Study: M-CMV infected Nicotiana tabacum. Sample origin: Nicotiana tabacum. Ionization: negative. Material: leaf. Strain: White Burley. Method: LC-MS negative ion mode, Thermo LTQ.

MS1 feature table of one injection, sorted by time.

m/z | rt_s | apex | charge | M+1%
256.2 | 115 | 3.4e3 | - | -
279.0 | 115 | 3.4e3 | - | -
230.0 | 115 | 3.2e3 | - | -
342.1 | 115 | 2.3e3 | - | -
244.1 | 115 | 2.3e3 | - | -
239.1 | 115 | 2.2e3 | - | -
385.3 | 115 | 2.0e3 | - | -
398.4 | 115 | 1.6e3 | - | -
452.2 | 115 | 1.3e3 | - | -
540.6 | 115 | 1.2e3 | - | -
539.6 | 115 | 9.6e2 | - | -
231.0 | 115 | 2.8e3 | - | -
240.1 | 115 | 2.4e3 | - | -
229.1 | 115 | 2.2e3 | - | -
384.3 | 115 | 2.1e3 | - | -
383.2 | 115 | 1.8e3 | - | -
382.3 | 115 | 1.7e3 | - | -
242.1 | 115 | 1.5e3 | - | -
341.2 | 115 | 1.2e3 | - | -
274.1 | 115 | 1.1e3 | - | -
358.3 | 115 | 1.1e3 | - | -
366.4 | 115 | 8.2e2 | - | -
307.2 | 115 | 5.1e3 | 1 | 23
355.2 | 115 | 2.7e3 | - | -
228.2 | 115 | 1.8e3 | - | -
332.3 | 115 | 1.7e3 | - | -
323.1 | 115 | 9.9e2 | - | -
373.2 | 116 | 1.8e3 | - | -
487.3 | 116 | 8.2e2 | - | -
222.1 | 116 | 5.0e3 | - | -
248.0 | 116 | 3.5e3 | - | -
236.0 | 116 | 3.4e3 | - | -
270.3 | 116 | 3.3e3 | - | -
328.9 | 116 | 3.2e3 | 1 | 33
235.0 | 116 | 2.9e3 | - | -
209.9 | 116 | 2.7e3 | - | -
236.8 | 116 | 2.3e3 | - | -
247.1 | 116 | 2.1e3 | - | -
435.0 | 116 | 2.0e3 | 1 | 19
333.3 | 116 | 1.6e3 | - | -
344.1 | 116 | 1.5e3 | - | -
532.3 | 116 | 1.3e3 | 1 | 47
282.1 | 116 | 1.2e3 | - | -
457.3 | 116 | 1.1e3 | - | -
271.2 | 116 | 1.1e3 | - | -
306.2 | 116 | 1.0e3 | - | -
398.9 | 117 | 6.6e3 | - | -
369.1 | 117 | 4.3e3 | 1 | 35
449.3 | 117 | 2.9e3 | 1 | 35
516.3 | 117 | 2.7e3 | 1 | 32
635.3 | 117 | 2.6e3 | - | -
351.1 | 117 | 2.6e3 | - | -
226.0 | 117 | 2.0e3 | - | -
249.1 | 117 | 1.9e3 | - | -
224.0 | 117 | 1.9e3 | - | -
258.2 | 117 | 1.8e3 | - | -
325.5 | 117 | 1.8e3 | - | -
428.5 | 117 | 1.3e3 | - | -
422.4 | 117 | 1.0e3 | - | -
238.1 | 117 | 9.8e2 | - | -
353.2 | 117 | 6.9e3 | 1 | 30
289.2 | 117 | 2.7e3 | - | -
176.1 | 117 | 2.5e3 | - | -
387.2 | 117 | 2.1e3 | - | -
551.3 | 117 | 1.6e3 | 1 | 30
326.0 | 117 | 1.5e3 | - | -
208.0 | 117 | 1.3e3 | - | -
357.2 | 117 | 1.2e3 | - | -
352.5 | 117 | 1.2e3 | - | -
343.1 | 118 | 2.8e3 | - | -
437.3 | 118 | 1.5e3 | - | -
265.2 | 119 | 1.7e3 | - | -
424.2 | 119 | 1.6e3 | - | -
419.2 | 119 | 1.2e3 | - | -
266.0 | 119 | 5.5e3 | - | -
257.1 | 119 | 1.9e3 | - | -
331.2 | 119 | 1.7e3 | - | -
327.2 | 120 | 4.9e3 | 1 | 23
445.2 | 120 | 1.3e3 | - | -
374.2 | 120 | 1.0e3 | - | -
504.3 | 120 | 2.1e3 | - | -
319.3 | 120 | 9.4e2 | - | -
738.9 | 121 | 3.8e3 | - | -
431.2 | 121 | 2.9e3 | 1 | 30
635.4 | 121 | 2.4e3 | 1 | 37
278.2 | 121 | 1.9e3 | - | -
769.6 | 121 | 1.4e3 | - | -
279.1 | 121 | 8.4e2 | - | -
241.2 | 121 | 4.1e3 | - | -
481.2 | 121 | 2.7e3 | 1 | 41
499.2 | 121 | 2.2e3 | 1 | 40
401.2 | 121 | 1.2e3 | - | -
359.2 | 122 | 1.9e3 | 1 | 30
309.2 | 122 | 8.8e2 | - | -
551.3 | 122 | 8.5e2 | 1 | 49
345.1 | 122 | 2.4e3 | - | -
436.3 | 122 | 2.4e3 | 1 | 29
403.2 | 122 | 1.6e3 | 1 | 40
387.1 | 122 | 1.5e3 | - | -
275.1 | 122 | 1.4e3 | - | -
586.4 | 122 | 1.1e3 | - | -
400.3 | 122 | 1.1e3 | - | -
536.5 | 122 | 9.1e2 | - | -
415.2 | 122 | 9.0e2 | - | -
251.1 | 123 | 1.8e3 | - | -
371.2 | 123 | 1.9e3 | - | -
252.1 | 123 | 1.1e3 | - | -
372.3 | 123 | 9.8e2 | - | -
286.2 | 124 | 1.1e3 | - | -
504.3 | 124 | 3.0e3 | 1 | 33
453.8 | 124 | 1.6e3 | 1 | 39
382.2 | 124 | 1.6e3 | 1 | 25
288.3 | 124 | 1.4e3 | - | -
489.0 | 124 | 1.4e3 | - | -
407.1 | 124 | 1.2e3 | - | -
563.2 | 125 | 1.7e3 | - | -
224.0 | 125 | 3.8e3 | - | -
353.1 | 125 | 2.8e3 | - | -
156.2 | 125 | 1.4e3 | - | -
411.2 | 126 | 2.6e3 | - | -
294.2 | 126 | 1.5e3 | - | -
624.2 | 126 | 1.3e3 | - | -
311.7 | 126 | 8.9e2 | - | -
132.1 | 126 | 5.0e3 | - | -
544.2 | 126 | 1.0e3 | - | -
339.1 | 127 | 1.6e3 | - | -
337.1 | 127 | 3.8e3 | 1 | 30
182.1 | 127 | 2.7e3 | - | -
387.2 | 127 | 2.5e3 | - | -
289.2 | 127 | 2.3e3 | - | -
281.1 | 127 | 1.6e3 | - | -
563.3 | 127 | 1.6e3 | 1 | 45
688.2 | 127 | 1.2e3 | 1 | 44
603.2 | 127 | 9.4e2 | 1 | 52
592.2 | 128 | 3.6e3 | 1 | 40
315.1 | 128 | 1.3e3 | - | -
594.3 | 128 | 1.1e3 | - | -
321.1 | 128 | 8.4e2 | - | -
96.1 | 128 | 1.9e3 | - | -
192.0 | 128 | 1.1e3 | - | -
267.1 | 128 | 1.1e3 | - | -
565.4 | 128 | 8.5e2 | - | -
595.2 | 129 | 2.1e3 | 1 | 27
154.0 | 129 | 2.1e3 | - | -
471.2 | 129 | 1.2e3 | - | -
389.2 | 129 | 8.2e2 | - | -
349.3 | 129 | 6.1e3 | 1 | 22
272.2 | 129 | 1.8e3 | - | -
451.2 | 129 | 1.7e3 | 1 | 37
532.4 | 129 | 1.6e3 | - | -
491.2 | 129 | 9.0e2 | - | -
428.7 | 129 | 3.7e3 | - | -
188.1 | 129 | 3.1e3 | - | -
231.2 | 129 | 2.2e3 | - | -
530.3 | 129 | 1.5e3 | - | -
895.5 | 129 | 9.2e2 | - | -
859.4 | 129 | 9.1e2 | - | -
575.6 | 129 | 8.7e2 | - | -
664.4 | 130 | 5.8e3 | 1 | 36
938.8 | 130 | 5.6e3 | 1 | 76
455.3 | 130 | 5.4e3 | 1 | 37
624.0 | 130 | 3.5e3 | - | -
516.9 | 130 | 3.2e3 | - | -
858.0 | 130 | 2.6e3 | - | -
292.0 | 130 | 2.5e3 | - | -
265.9 | 130 | 1.8e3 | - | -
230.1 | 130 | 1.7e3 | - | -
271.1 | 130 | 1.7e3 | - | -
414.3 | 130 | 1.6e3 | - | -
244.1 | 130 | 1.3e3 | - | -
331.3 | 130 | 1.2e3 | - | -
268.0 | 130 | 9.9e2 | - | -
259.1 | 130 | 9.4e2 | - | -
462.5 | 130 | 8.5e2 | - | -
253.4 | 130 | 5.4e3 | - | -
647.2 | 130 | 5.3e3 | - | -
623.4 | 130 | 3.4e3 | - | -
438.4 | 130 | 2.9e3 | - | -
856.9 | 130 | 2.9e3 | - | -
202.2 | 130 | 2.5e3 | - | -
248.2 | 130 | 2.3e3 | - | -
446.3 | 130 | 2.1e3 | - | -
308.0 | 130 | 2.1e3 | - | -
834.4 | 130 | 1.9e3 | - | -
319.3 | 130 | 1.7e3 | - | -
855.9 | 130 | 1.5e3 | - | -
270.3 | 130 | 1.5e3 | - | -
246.1 | 130 | 1.2e3 | - | -
293.1 | 130 | 1.0e3 | - | -
937.0 | 130 | 9.2e2 | - | -
835.9 | 130 | 9.2e2 | - | -
621.1 | 131 | 2.0e3 | - | -
265.2 | 131 | 1.8e3 | - | -
321.3 | 131 | 1.2e3 | - | -
620.3 | 131 | 1.0e3 | - | -
262.2 | 131 | 8.9e2 | - | -
220.1 | 131 | 8.4e2 | - | -
206.4 | 131 | 4.6e3 | - | -
638.4 | 131 | 2.9e3 | 1 | 46
434.3 | 131 | 2.7e3 | - | -
302.0 | 131 | 2.6e3 | - | -
454.1 | 131 | 1.8e3 | - | -
435.2 | 131 | 1.6e3 | 1 | 34
410.2 | 131 | 1.6e3 | - | -
615.4 | 131 | 1.5e3 | 1 | 50
258.2 | 131 | 1.3e3 | - | -
654.5 | 131 | 8.2e2 | - | -
610.9 | 132 | 5.6e3 | 1 | 39
633.4 | 132 | 5.3e3 | - | -
249.0 | 132 | 3.3e3 | - | -
243.1 | 132 | 2.4e3 | - | -
396.3 | 132 | 2.3e3 | - | -
160.3 | 132 | 2.3e3 | - | -
250.2 | 132 | 2.0e3 | - | -
445.3 | 132 | 1.9e3 | - | -
405.3 | 132 | 1.4e3 | - | -
288.1 | 132 | 1.3e3 | - | -
610.1 | 132 | 1.2e3 | - | -
257.2 | 132 | 1.2e3 | - | -
287.2 | 132 | 2.6e3 | - | -
251.1 | 132 | 1.9e3 | 1 | 25
579.3 | 132 | 1.2e3 | 1 | 34
335.1 | 132 | 1.2e3 | - | -
386.4 | 132 | 1.0e3 | - | -
201.2 | 133 | 4.1e3 | - | -
241.1 | 133 | 4.0e3 | - | -
120.1 | 133 | 2.7e3 | - | -
245.1 | 133 | 2.7e3 | - | -
242.1 | 133 | 1.5e3 | - | -
286.3 | 133 | 8.6e2 | - | -
423.2 | 133 | 1.5e3 | 1 | 40
456.2 | 134 | 1.3e3 | - | -
605.4 | 134 | 9.4e2 | - | -
247.1 | 134 | 3.9e3 | - | -
222.8 | 134 | 3.3e3 | - | -
449.2 | 135 | 1.1e3 | - | -
159.0 | 135 | 5.1e3 | - | -
603.1 | 135 | 1.4e3 | - | -
289.0 | 136 | 3.4e3 | - | -
349.1 | 136 | 1.4e3 | - | -
389.1 | 136 | 1.4e3 | - | -
517.1 | 136 | 4.7e3 | 1 | 31
417.3 | 136 | 2.6e3 | 1 | 30
389.3 | 136 | 1.4e3 | - | -
263.1 | 136 | 8.3e2 | - | -
307.2 | 137 | 3.5e3 | - | -
461.3 | 137 | 2.3e3 | - | -
367.3 | 137 | 1.5e3 | - | -
635.3 | 137 | 9.7e2 | - | -
272.2 | 137 | 9.3e2 | - | -
318.7 | 137 | 2.0e3 | - | -
390.2 | 137 | 1.7e3 | - | -
363.3 | 137 | 1.6e3 | - | -
406.3 | 137 | 1.0e3 | - | -
233.1 | 137 | 1.0e3 | - | -
433.3 | 137 | 9.1e2 | - | -
493.2 | 137 | 8.2e2 | - | -
407.3 | 138 | 1.8e3 | - | -
398.2 | 138 | 1.7e3 | - | -
429.5 | 138 | 1.2e3 | - | -
421.2 | 138 | 1.1e3 | - | -
415.2 | 138 | 1.0e3 | - | -
391.2 | 138 | 9.4e2 | - | -
336.3 | 138 | 4.5e3 | - | -
218.1 | 138 | 1.5e3 | - | -
388.3 | 138 | 1.1e3 | - | -
317.2 | 138 | 1.1e3 | - | -
386.4 | 138 | 1.0e3 | - | -
321.2 | 138 | 9.6e2 | - | -
422.1 | 138 | 9.6e2 | - | -
613.4 | 138 | 8.6e2 | - | -
400.0 | 138 | 1.4e3 | - | -
558.4 | 138 | 1.0e3 | - | -
311.2 | 138 | 9.4e2 | - | -
236.2 | 139 | 1.3e3 | - | -
106.7 | 139 | 4.4e3 | - | -
455.2 | 139 | 2.6e3 | - | -
215.1 | 139 | 2.5e3 | 1 | 21
393.2 | 139 | 1.8e3 | - | -
592.3 | 139 | 1.1e3 | - | -
683.2 | 139 | 1.0e3 | 1 | 45
370.9 | 140 | 1.8e3 | - | -
491.3 | 140 | 1.2e3 | - | -
585.4 | 140 | 1.0e3 | - | -
625.8 | 140 | 9.6e2 | - | -
424.3 | 140 | 8.4e2 | - | -
289.2 | 140 | 3.4e3 | - | -
784.3 | 140 | 2.5e3 | - | -
361.2 | 140 | 1.1e3 | - | -
333.3 | 140 | 8.7e2 | - | -
444.8 | 140 | 8.6e2 | - | -
392.2 | 140 | 8.2e2 | - | -
279.1 | 141 | 7.1e3 | 1 | 25
513.2 | 141 | 3.0e3 | - | -
417.3 | 141 | 2.6e3 | - | -
265.1 | 141 | 2.4e3 | - | -
479.2 | 141 | 1.0e3 | - | -
605.2 | 141 | 3.9e3 | 1 | 39
349.1 | 141 | 2.1e3 | - | -
485.0 | 142 | 1.2e3 | - | -
285.2 | 142 | 1.1e3 | - | -
271.2 | 142 | 8.5e2 | - | -
548.2 | 142 | 1.6e3 | - | -
228.3 | 142 | 1.3e3 | - | -
310.2 | 142 | 1.3e3 | - | -
289.3 | 143 | 2.1e3 | 1 | 23
445.4 | 143 | 8.6e2 | - | -
160.3 | 143 | 1.7e3 | - | -
471.1 | 143 | 1.3e3 | - | -
377.3 | 143 | 1.2e3 | - | -
350.1 | 144 | 3.4e3 | - | -
342.1 | 144 | 2.9e3 | 1 | 30
390.2 | 144 | 2.5e3 | - | -
471.3 | 144 | 1.7e3 | - | -
391.1 | 144 | 1.1e3 | - | -
430.3 | 144 | 1.1e3 | - | -
419.2 | 144 | 8.3e2 | - | -
323.3 | 144 | 8.2e2 | - | -
322.9 | 144 | 2.0e3 | - | -
385.2 | 145 | 2.2e3 | - | -
321.1 | 145 | 1.4e3 | - | -
386.2 | 145 | 1.1e3 | - | -
363.2 | 145 | 1.1e3 | - | -
365.1 | 145 | 1.0e3 | - | -
516.8 | 145 | 9.9e2 | - | -
501.2 | 145 | 9.7e2 | - | -
362.1 | 145 | 8.9e2 | - | -
178.3 | 145 | 3.1e3 | - | -
439.0 | 145 | 2.1e3 | 1 | 21
401.1 | 145 | 8.7e2 | - | -
523.4 | 145 | 8.6e2 | 1 | 52
190.2 | 146 | 1.5e3 | - | -
359.2 | 146 | 1.2e3 | - | -
486.2 | 146 | 1.6e3 | - | -
441.2 | 146 | 1.5e3 | - | -
433.2 | 146 | 1.1e3 | - | -
468.8 | 146 | 1.1e3 | - | -
436.3 | 146 | 1.0e3 | - | -
563.2 | 147 | 3.4e3 | 1 | 23
221.0 | 147 | 2.7e3 | - | -
281.2 | 147 | 2.5e3 | - | -
307.2 | 147 | 1.2e3 | - | -
493.4 | 147 | 1.1e3 | - | -
245.2 | 147 | 1.0e3 | - | -
469.3 | 147 | 9.5e2 | - | -
246.2 | 147 | 8.9e2 | - | -
498.9 | 147 | 8.3e2 | - | -
714.4 | 147 | 8.8e2 | 1 | 69
263.2 | 148 | 6.4e3 | 1 | 26
344.2 | 148 | 1.5e3 | - | -
819.1 | 148 | 8.6e2 | 1 | 75
367.2 | 148 | 4.6e3 | - | -
277.2 | 148 | 1.6e3 | 1 | 25
442.4 | 148 | 1.1e3 | - | -
298.2 | 148 | 1.0e3 | - | -
443.3 | 148 | 9.8e2 | - | -
581.3 | 148 | 9.8e2 | 1 | 60
132.1 | 149 | 4.9e3 | - | -
222.3 | 149 | 2.0e3 | - | -
533.2 | 149 | 1.8e3 | - | -
235.0 | 149 | 1.6e3 | - | -
295.1 | 149 | 1.6e3 | - | -
509.2 | 149 | 1.6e3 | - | -
514.4 | 149 | 1.5e3 | - | -
369.2 | 149 | 1.3e3 | - | -
257.1 | 149 | 1.3e3 | - | -
431.3 | 149 | 1.2e3 | - | -
236.1 | 149 | 1.1e3 | - | -
315.2 | 149 | 9.3e2 | - | -
397.3 | 149 | 3.7e3 | 1 | 33
361.2 | 149 | 1.3e3 | - | -
537.2 | 149 | 1.3e3 | 1 | 41
289.2 | 149 | 8.4e2 | - | -
484.9 | 150 | 3.5e3 | - | -
318.6 | 150 | 1.5e3 | - | -
527.2 | 150 | 9.8e2 | - | -
507.3 | 150 | 8.8e2 | - | -
314.3 | 150 | 8.8e2 | - | -
349.2 | 150 | 2.6e3 | - | -
342.2 | 150 | 2.6e3 | - | -
417.3 | 150 | 2.2e3 | - | -
424.1 | 150 | 1.7e3 | - | -
317.4 | 150 | 1.4e3 | - | -
418.4 | 150 | 1.2e3 | - | -
373.2 | 150 | 1.1e3 | - | -
358.5 | 150 | 8.2e2 | - | -
275.0 | 151 | 1.8e3 | - | -
430.2 | 151 | 1.2e3 | - | -
771.4 | 151 | 1.1e3 | - | -
521.2 | 152 | 3.3e3 | - | -
96.2 | 152 | 3.1e3 | - | -
728.8 | 152 | 2.0e3 | 1 | 49
206.2 | 152 | 1.3e3 | - | -
704.8 | 152 | 1.1e3 | - | -
393.2 | 152 | 3.9e3 | 1 | 25
416.1 | 152 | 1.9e3 | - | -
375.1 | 152 | 1.7e3 | - | -
356.2 | 152 | 1.3e3 | - | -
436.6 | 152 | 1.3e3 | - | -
389.1 | 152 | 1.3e3 | - | -
